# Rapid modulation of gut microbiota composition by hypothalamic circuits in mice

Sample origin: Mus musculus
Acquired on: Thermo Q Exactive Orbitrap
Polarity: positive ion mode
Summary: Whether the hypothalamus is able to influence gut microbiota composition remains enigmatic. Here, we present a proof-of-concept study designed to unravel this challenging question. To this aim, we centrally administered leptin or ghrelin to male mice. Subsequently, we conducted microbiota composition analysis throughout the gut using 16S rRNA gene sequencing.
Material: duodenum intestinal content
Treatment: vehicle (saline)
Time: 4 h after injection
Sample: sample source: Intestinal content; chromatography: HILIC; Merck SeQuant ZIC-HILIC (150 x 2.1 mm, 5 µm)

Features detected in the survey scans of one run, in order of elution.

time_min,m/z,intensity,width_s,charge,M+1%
14.08,87.0440,2.6e5,13,-,-
14.08,266.1622,2.3e5,10,-,-
14.08,92.0592,2.0e5,16,-,-
14.08,77.0912,1.9e5,13,-,-
14.08,92.1102,1.9e5,16,-,-
14.08,403.2547,1.8e5,10,-,-
14.08,133.0989,1.8e5,16,-,-
14.08,173.0784,1.7e5,58,-,-
14.08,114.0911,1.7e5,77,-,-
14.08,123.0968,1.7e5,13,-,-
14.08,425.2501,1.5e5,13,-,-
14.08,90.9766,1.4e5,51,-,-
14.08,136.0756,1.0e5,170,-,-
14.08,119.0832,9.4e4,51,-,-
14.08,156.1383,9.2e4,83,-,-
14.08,173.1285,9.0e4,32,-,-
14.08,148.0426,8.1e4,45,-,-
14.08,152.0220,7.8e4,58,-,-
14.08,81.0646,6.1e4,35,-,-
14.08,80.9479,6.0e4,48,-,-
14.08,75.0756,5.7e4,55,-,-
14.08,158.1175,5.4e4,39,-,-
14.08,310.3099,5.2e4,148,-,-
14.08,228.1222,5.0e4,45,-,-
14.08,159.1128,5.0e4,26,-,-
14.08,174.1276,4.7e4,45,-,-
14.08,171.1127,4.1e4,45,-,-
14.08,397.2191,3.5e4,42,-,-
14.14,90.0913,1.8e6,64,-,-
14.14,460.3126,1.6e6,16,1,22
14.14,227.1249,1.5e6,61,-,-
14.14,137.0458,1.4e6,61,-,-
14.14,130.1590,9.8e5,71,-,-
14.14,141.1134,8.7e5,74,1,9
14.14,114.0622,7.2e5,32,-,-
14.14,515.7751,3.2e5,16,2,54
14.14,70.0653,2.1e5,35,-,-
14.14,132.0977,1.2e5,35,-,-
14.14,391.2366,1.2e5,16,-,-
14.14,187.1077,9.6e4,35,-,-
14.14,153.0658,9.5e4,141,-,-
14.14,219.1339,7.3e4,32,-,-
14.14,118.0652,6.7e4,51,-,-
14.14,215.1389,6.6e4,77,-,-
14.14,105.0699,6.1e4,61,-,-
14.14,351.1504,6.0e4,19,-,-
14.14,107.0492,5.6e4,35,-,-
14.14,126.1278,5.5e4,26,-,-
14.14,175.1163,5.4e4,61,-,-
14.14,192.1019,5.4e4,58,-,-
14.14,190.1073,5.3e4,42,-,-
14.14,152.0818,5.0e4,160,-,-
14.14,149.0597,4.9e4,35,-,-
14.14,124.0428,4.6e4,42,-,-
14.14,142.0861,4.6e4,93,-,-
14.14,158.0678,4.4e4,106,-,-
14.14,100.0393,4.4e4,55,-,-
14.14,190.1436,4.2e4,58,-,-
14.14,154.0861,4.2e4,71,-,-
14.14,329.3238,3.9e4,64,-,-
14.14,202.1549,3.7e4,39,-,-
14.14,176.1072,3.6e4,39,-,-
14.19,100.0757,1.8e6,42,-,-
14.19,74.0601,1.1e6,45,-,-
14.19,456.2925,1.1e6,13,1,18
14.19,136.0481,6.3e5,58,-,-
14.19,363.2057,6.2e5,13,-,-
14.19,220.0926,5.5e5,13,-,-
14.19,228.6499,4.2e5,13,2,16
14.19,379.1455,3.2e5,13,-,-
14.19,114.0740,1.5e5,42,-,-
14.19,181.9881,1.3e5,55,-,-
14.19,375.2599,1.2e5,26,-,-
14.19,486.3028,1.2e5,16,-,-
14.19,398.2030,9.1e4,16,-,-
14.19,484.2511,8.7e4,16,-,-
14.19,209.9460,8.1e4,51,-,-
14.19,144.0655,7.6e4,39,-,-
14.19,417.2451,7.3e4,19,-,-
14.19,166.0805,5.9e4,19,-,-
14.19,238.0991,4.6e4,74,-,-
14.19,353.3240,4.3e4,58,-,-
14.19,388.3048,4.1e4,39,-,-
14.19,126.0914,3.5e4,55,-,-
14.19,135.0915,3.3e4,55,-,-
14.24,614.3869,8.4e5,16,1,29
14.24,584.3764,2.0e5,13,-,-
14.24,569.2674,1.7e5,10,-,-
14.24,357.2039,7.3e4,13,-,-
14.24,106.0526,7.2e4,77,-,-
14.24,223.9882,5.3e4,58,-,-
14.24,136.0426,3.9e4,71,-,-
14.24,172.1524,3.7e4,55,-,-
14.24,233.1494,3.4e4,48,-,-
14.30,545.3041,1.1e6,16,1,22
14.30,430.2769,5.8e5,16,-,-
14.30,420.2271,1.9e5,13,-,-
14.30,301.1866,1.8e5,13,-,-
14.30,482.2719,1.6e5,13,-,-
14.30,348.0699,1.6e5,58,-,-
14.30,114.0493,5.2e4,90,-,-
14.30,114.0799,5.0e4,13,-,-
14.30,199.0012,4.5e4,48,-,-
14.35,373.2553,4.5e5,13,-,-
14.35,342.1556,2.6e5,16,-,-
14.35,370.2081,1.5e5,23,-,-
14.35,389.2502,1.5e5,13,-,-
14.35,533.3279,8.7e4,16,-,-
14.35,458.2962,7.8e4,16,-,-
14.35,180.1361,6.8e4,29,-,-
14.35,160.1332,4.4e4,55,-,-
14.35,218.1498,4.2e4,55,-,-
14.35,131.1203,4.0e4,77,-,-
14.40,340.1976,1.0e6,13,1,16
14.40,269.1605,7.3e5,16,-,-
14.40,536.2538,6.3e5,16,2,51
14.40,107.9669,2.0e5,48,-,-
14.40,274.2123,1.4e5,13,-,-
14.40,114.0511,5.9e4,61,-,-
14.46,331.2336,5.4e5,16,1,13
14.46,390.1251,1.2e5,32,-,-
14.46,458.1991,7.3e4,13,-,-
14.46,441.2452,6.5e4,29,-,-
14.46,389.2390,5.2e4,16,-,-
14.46,137.0514,4.6e4,16,-,-
14.46,476.3064,4.1e4,32,-,-
14.46,166.0974,3.3e4,13,-,-
14.51,67.0418,4.5e5,19,-,-
14.51,403.2295,2.6e5,13,-,-
14.51,607.2289,2.0e5,16,-,-
14.51,154.0973,5.0e4,32,-,-
14.57,356.1920,1.6e5,10,-,-
14.57,326.1816,9.8e4,16,-,-
14.57,860.4025,7.3e4,16,-,-
14.57,405.0933,5.4e4,16,-,-
14.57,325.0241,5.1e4,26,-,-
14.62,550.2049,1.7e6,16,1,18
14.62,74.0600,9.6e5,13,-,-
14.62,297.1318,8.2e5,19,-,-
14.62,185.0707,5.9e5,19,-,-
14.62,124.9997,5.3e5,19,-,-
14.62,222.0290,4.2e5,19,-,-
14.62,394.0984,1.2e5,16,-,-
14.62,441.1753,8.4e4,16,-,-
14.62,91.7833,7.7e4,13,-,-
14.62,286.5969,6.0e4,13,-,-
14.62,496.3393,5.8e4,38,-,-
14.62,180.0863,5.7e4,13,-,-
14.62,165.0545,5.1e4,80,-,-
14.62,95.0563,4.5e4,144,-,-
14.62,109.0717,4.1e4,151,-,-
14.67,184.0601,2.3e5,19,-,-
14.67,572.1872,1.7e5,16,-,-
14.67,98.9836,1.6e5,16,-,-
14.67,485.6322,8.3e4,13,-,-
14.67,770.8465,5.8e4,19,-,-
14.67,759.5709,4.9e4,96,-,-
14.73,184.0822,9.9e5,19,-,-
14.73,278.1600,8.4e5,13,2,23
14.73,389.1206,8.1e5,23,-,-
14.73,359.2395,5.8e5,13,1,21
14.73,84.0574,5.8e5,173,-,-
14.73,474.2665,5.6e5,16,1,15
14.73,184.0843,3.1e5,16,-,-
14.73,184.1389,2.9e5,19,-,-
14.73,555.3131,2.7e5,13,-,-
14.73,184.0054,2.6e5,23,-,-
14.73,60.0810,2.0e5,109,-,-
14.73,83.0396,1.8e5,39,-,-
14.73,117.0657,1.8e5,32,-,-
14.73,491.7507,1.8e5,13,-,-
14.73,442.2767,1.5e5,19,-,-
14.73,437.2610,1.5e5,13,-,-
14.73,126.0550,1.4e5,337,-,-
14.73,415.1753,1.3e5,16,-,-
14.73,297.5877,1.3e5,19,-,-
14.73,402.2705,1.2e5,19,-,-
14.73,469.6626,9.8e4,16,-,-
14.73,427.1054,8.8e4,16,-,-
14.73,110.0598,7.8e4,71,-,-
14.73,116.0662,7.2e4,180,-,-
14.73,352.1975,6.4e4,22,-,-
14.73,114.0778,6.2e4,67,-,-
14.73,83.0493,5.0e4,26,-,-
14.73,146.1651,4.9e4,58,-,-
14.73,120.0904,3.9e4,39,-,-
14.78,214.6468,1.2e6,13,2,21
14.78,269.1603,7.5e5,16,-,-
14.78,114.0626,7.2e5,58,-,-
14.78,67.0418,5.1e5,32,1,8
14.78,114.0716,3.6e5,151,-,-
14.78,114.0329,2.2e5,42,-,-
14.78,114.0593,2.1e5,38,-,-
14.78,383.2030,1.7e5,16,-,-
14.78,611.3517,1.3e5,13,-,-
14.78,389.2497,1.3e5,13,-,-
14.78,106.0526,8.9e4,90,-,-
14.78,283.9977,6.6e4,26,-,-
14.78,252.1440,3.8e4,32,-,-
14.83,198.1235,2.7e5,13,-,-
14.83,83.0813,1.3e5,26,-,-
14.83,385.2553,1.2e5,19,-,-
14.83,460.2756,6.8e4,16,-,-
14.83,81.0252,5.3e4,122,-,-
14.89,322.1869,1.6e6,13,1,15
14.89,136.0481,3.9e5,22,-,-
14.89,646.3874,1.8e5,13,-,-
14.89,78.0460,6.3e4,80,-,-
14.89,110.0713,5.6e4,29,-,-
14.89,460.2326,5.1e4,13,-,-
14.89,134.0634,3.9e4,29,-,-
14.94,331.2334,7.2e5,19,1,14
14.94,374.2393,3.1e5,10,-,-
14.94,365.2179,2.7e5,13,-,-
14.94,711.3776,2.3e5,13,-,-
14.94,356.1922,2.1e5,13,-,-
14.94,363.2054,8.0e4,19,-,-
14.94,123.0981,7.5e4,38,-,-
14.94,118.0907,6.0e4,22,-,-
14.94,423.2345,6.0e4,22,-,-
14.94,291.0323,5.8e4,13,-,-
14.94,397.2187,3.9e4,13,-,-
14.94,171.0763,3.7e4,32,-,-
14.94,146.0599,3.4e4,32,-,-
14.99,123.0552,8.7e5,42,-,-
14.99,395.2284,2.0e5,13,-,-
14.99,634.3218,1.1e5,16,-,-
14.99,326.0042,7.5e4,26,-,-
14.99,457.2395,7.4e4,29,-,-
14.99,487.0875,6.7e4,13,-,-
15.05,74.0600,1.5e6,29,-,-
15.05,262.0503,7.4e5,10,-,-
15.05,304.0222,2.8e5,19,-,-
15.05,133.0277,2.4e5,13,-,-
15.05,169.0607,1.3e5,35,-,-
15.05,465.1070,6.8e4,29,-,-
15.05,670.3511,6.6e4,13,-,-
15.05,271.0742,4.8e4,22,-,-
15.05,308.0906,4.3e4,67,-,-
15.10,132.0767,1.5e6,42,-,-
15.10,157.0607,3.0e5,29,-,-
15.10,186.1362,2.9e5,16,-,-
15.10,114.0339,2.4e5,38,-,-
15.10,252.9768,1.9e5,13,-,-
15.10,248.0214,1.7e5,13,-,-
15.10,137.9831,1.3e5,16,-,-
15.10,345.2238,9.7e4,35,-,-
15.10,180.0866,8.6e4,19,-,-
15.10,257.9319,8.0e4,13,-,-
15.10,412.1127,6.3e4,22,-,-
15.10,234.9467,5.8e4,16,-,-
15.10,139.9879,4.4e4,167,-,-
15.10,114.0824,3.9e4,38,-,-
15.15,137.0457,1.3e6,32,-,-
15.15,61.0399,3.7e5,80,-,-
15.15,322.2120,2.2e5,16,-,-
15.15,197.1032,1.8e5,16,-,-
15.15,70.0652,1.7e5,106,-,-
15.15,371.2650,1.1e5,16,-,-
15.15,205.0971,9.7e4,311,-,-
15.15,183.9650,9.6e4,26,-,-
15.15,192.1360,7.9e4,13,-,-
15.15,102.1278,5.9e4,600,-,-
15.15,113.1073,3.6e4,42,-,-
15.15,158.9123,3.5e4,22,-,-
15.21,361.1977,1.1e6,16,1,16
15.21,294.1809,6.7e5,16,-,-
15.21,317.2180,5.1e5,13,-,-
15.21,600.3716,4.2e5,16,-,-
15.21,227.1137,4.0e5,19,-,-
15.21,345.2491,2.0e5,13,-,-
15.21,389.2502,1.6e5,13,-,-
15.21,142.9385,1.4e5,29,-,-
15.21,357.2491,9.6e4,45,-,-
15.21,176.1029,4.9e4,106,-,-
15.21,533.3275,4.8e4,13,-,-
15.26,114.0328,2.6e5,58,-,-
15.26,428.2194,2.1e5,13,2,51
15.26,471.2921,8.3e4,22,-,-
15.26,416.1922,7.6e4,22,-,-
15.31,124.1000,1.0e6,39,-,-
15.31,326.1819,8.1e5,13,1,16
15.31,256.1528,9.4e4,16,-,-
15.31,397.2188,7.9e4,16,-,-
15.31,485.3077,5.7e4,42,-,-
15.31,166.0804,5.5e4,19,-,-
15.31,75.0756,3.6e4,45,-,-
15.37,104.0706,1.7e6,32,-,-
15.37,74.0601,1.5e6,23,-,-
15.37,240.1704,1.4e6,16,1,12
15.37,319.1397,1.1e6,13,-,-
15.37,62.0603,9.2e5,144,-,-
15.37,114.0695,6.3e5,170,-,-
15.37,359.2395,2.6e5,19,-,-
15.37,61.0287,2.0e5,42,-,-
15.37,91.0520,1.5e5,170,-,-
15.37,432.2807,1.3e5,19,-,-
15.37,87.0440,9.8e4,51,-,-
15.37,110.0596,8.2e4,19,-,-
15.37,511.2982,8.2e4,13,-,-
15.37,184.1079,7.8e4,16,-,-
15.37,428.2611,6.3e4,13,-,-
15.37,164.9205,4.7e4,51,-,-
15.37,402.2452,4.6e4,19,-,-
15.37,132.1424,4.2e4,26,-,-
15.37,148.0426,4.1e4,115,-,-
15.37,131.1203,4.1e4,93,-,-
15.37,127.0614,4.0e4,157,-,-
15.37,172.1523,3.7e4,64,-,-
15.42,189.1345,1.6e5,13,-,-
15.42,486.2126,1.3e5,13,-,-
15.47,416.2611,1.5e6,13,1,16
15.47,203.1389,4.1e5,26,1,9
15.47,208.6342,3.2e5,13,-,-
15.47,375.2342,3.1e5,13,-,-
15.47,398.2394,3.0e5,19,2,46
15.47,88.1120,2.9e5,543,-,-
15.47,445.2758,2.0e5,16,-,-
15.47,83.0806,2.0e5,26,-,-
15.47,389.2384,1.7e5,13,-,-
15.47,114.0910,1.4e5,35,-,-
15.47,444.2813,9.5e4,19,-,-
15.47,372.3102,9.5e4,193,-,-
15.47,161.0790,6.4e4,61,-,-
15.47,114.0516,5.0e4,90,-,-
15.47,200.1029,4.4e4,13,-,-
15.47,233.1492,4.3e4,51,-,-
15.47,172.1331,3.4e4,51,-,-
15.47,190.1437,3.3e4,22,-,-
15.47,120.0904,3.3e4,26,-,-
15.53,115.0632,1.2e6,163,-,-
15.53,317.2179,1.2e6,16,1,12
15.53,123.0552,1.1e6,16,-,-
15.53,505.2799,8.6e5,13,1,24
15.53,389.6953,5.7e5,13,2,37
15.53,347.2283,5.5e5,13,-,-
15.53,361.2440,5.2e5,16,1,14
15.53,67.0418,4.9e5,32,-,-
15.53,147.0434,2.5e5,13,-,-
15.53,146.6045,2.5e5,13,-,-
15.53,323.1822,2.5e5,13,-,-
15.53,586.3553,1.6e5,13,-,-
15.53,356.1923,1.5e5,16,-,-
15.53,146.1652,1.5e5,16,-,-
15.53,140.0817,1.5e5,179,-,-
15.53,376.2954,1.4e5,404,-,-
15.53,159.1127,1.3e5,19,-,-
15.53,275.1750,1.3e5,13,-,-
15.53,128.0817,1.2e5,385,-,-
15.53,74.0713,1.2e5,39,-,-
15.53,389.2500,1.1e5,16,-,-
15.53,75.0553,1.0e5,642,-,-
15.53,130.1225,9.0e4,112,-,-
15.53,312.1662,7.9e4,19,-,-
15.53,181.1084,6.9e4,13,-,-
15.53,149.0743,6.2e4,304,-,-
15.53,124.0428,5.7e4,167,-,-
15.53,83.0686,4.6e4,83,-,-
15.53,107.0604,4.4e4,16,-,-
15.53,173.1284,4.3e4,112,-,-
15.53,100.0393,4.1e4,77,-,-
15.53,166.0975,3.9e4,26,-,-
15.53,201.1232,3.5e4,42,-,-
15.53,375.2057,3.5e4,19,-,-
15.58,478.7431,7.4e5,16,2,50
15.58,401.1598,2.7e5,13,-,-
15.58,499.2497,1.9e5,23,2,47
15.58,142.0611,4.1e4,86,-,-
15.58,114.0429,3.3e4,35,-,-
15.63,137.0457,1.5e6,48,-,-
15.63,114.0625,8.6e5,83,1,4
15.63,190.0974,4.0e5,19,1,10
15.63,60.0810,2.2e5,77,-,-
15.63,194.1175,2.0e5,822,-,-
15.63,333.1917,1.4e5,13,-,-
15.63,127.0325,1.2e5,304,-,-
15.63,115.0723,1.0e5,106,-,-
15.63,78.0460,8.5e4,42,-,-
15.63,458.2711,4.9e4,16,-,-
15.63,80.9479,4.7e4,45,-,-
15.63,100.0504,3.5e4,45,-,-
15.69,144.9821,1.1e6,266,-,-
15.69,114.0620,9.4e5,55,1,4
15.69,141.1134,7.5e5,58,-,-
15.69,114.0985,3.0e5,32,-,-
15.69,114.0728,1.9e5,58,-,-
15.69,114.0560,1.3e5,71,-,-
15.69,114.0756,1.2e5,67,-,-
15.69,442.2769,9.3e4,16,-,-
15.69,515.3181,8.0e4,29,-,-
15.69,209.9459,7.6e4,51,-,-
15.69,120.1017,6.8e4,446,-,-
15.69,152.1070,5.2e4,115,-,-
15.69,122.0682,4.7e4,179,-,-
15.69,123.0401,4.6e4,26,-,-
15.69,103.9553,4.0e4,51,-,-
15.69,123.0917,3.9e4,106,-,-
15.69,158.1539,3.9e4,122,-,-
15.69,95.0240,3.9e4,77,-,-
15.69,174.1276,3.7e4,45,-,-
